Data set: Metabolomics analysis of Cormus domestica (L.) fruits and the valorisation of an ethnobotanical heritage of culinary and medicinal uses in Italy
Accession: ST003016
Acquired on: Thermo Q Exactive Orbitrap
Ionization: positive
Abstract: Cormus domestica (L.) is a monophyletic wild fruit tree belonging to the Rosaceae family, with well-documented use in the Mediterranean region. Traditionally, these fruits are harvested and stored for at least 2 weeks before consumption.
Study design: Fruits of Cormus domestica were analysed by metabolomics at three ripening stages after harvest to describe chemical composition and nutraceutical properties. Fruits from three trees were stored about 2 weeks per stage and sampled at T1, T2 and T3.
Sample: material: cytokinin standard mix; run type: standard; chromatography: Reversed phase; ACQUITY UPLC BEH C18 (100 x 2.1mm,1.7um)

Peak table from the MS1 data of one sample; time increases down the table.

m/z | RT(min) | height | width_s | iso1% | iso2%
196.0137 | 13.00 | 4.3e5 | 1 | - | -
418.8794 | 13.01 | 1.2e6 | 12 | - | -
197.1282 | 13.01 | 4.1e5 | 28 | - | -
350.8921 | 13.02 | 2.1e6 | 9 | - | -
149.0064 | 13.02 | 2.0e6 | 6 | - | -
116.9815 | 13.02 | 1.9e6 | 3 | - | -
149.0179 | 13.02 | 1.4e6 | 6 | - | -
314.9309 | 13.02 | 6.6e5 | 7 | - | -
230.9660 | 13.02 | 6.5e5 | 8 | - | -
170.0962 | 13.02 | 6.3e5 | 115 | - | -
139.0633 | 13.02 | 5.6e5 | 51 | - | -
863.6714 | 13.02 | 5.5e5 | 9 | - | -
510.8335 | 13.02 | 5.3e5 | 16 | - | -
252.9605 | 13.02 | 4.9e5 | 9 | - | -
351.2503 | 13.02 | 3.2e5 | 4 | - | -
315.1777 | 13.02 | 3.2e5 | 9 | - | -
155.1039 | 13.02 | 7.2e5 | 52 | - | -
725.4956 | 13.02 | 5.0e5 | 2 | - | -
262.9923 | 13.02 | 5.0e5 | 9 | - | -
376.9012 | 13.02 | 4.4e5 | 3 | - | -
480.8497 | 13.02 | 4.3e5 | 3 | - | -
146.0295 | 13.02 | 4.1e5 | 5 | - | -
412.8625 | 13.02 | 3.9e5 | 2 | - | -
264.9542 | 13.03 | 7.0e5 | 5 | - | -
151.0813 | 13.03 | 1.5e6 | 62 | - | -
442.8459 | 13.03 | 8.4e5 | 12 | - | -
119.9817 | 13.03 | 5.8e5 | 5 | - | -
117.9819 | 13.04 | 1.3e6 | 24 | - | -
153.0427 | 13.04 | 1.3e6 | 48 | - | -
174.0609 | 13.04 | 1.1e6 | 43 | - | -
378.8541 | 13.04 | 6.8e5 | 7 | - | -
112.0069 | 13.04 | 6.2e5 | 9 | - | -
504.8167 | 13.04 | 4.8e5 | 2 | - | -
591.4952 | 13.04 | 4.7e5 | 3 | - | -
232.9279 | 13.04 | 4.6e5 | 3 | - | -
374.8586 | 13.04 | 1.5e6 | 10 | - | -
120.0195 | 13.04 | 5.7e5 | 44 | - | -
186.0072 | 13.04 | 4.7e5 | 3 | - | -
297.0491 | 13.05 | 1.0e6 | 10 | - | -
659.5000 | 13.05 | 1.0e6 | 3 | - | -
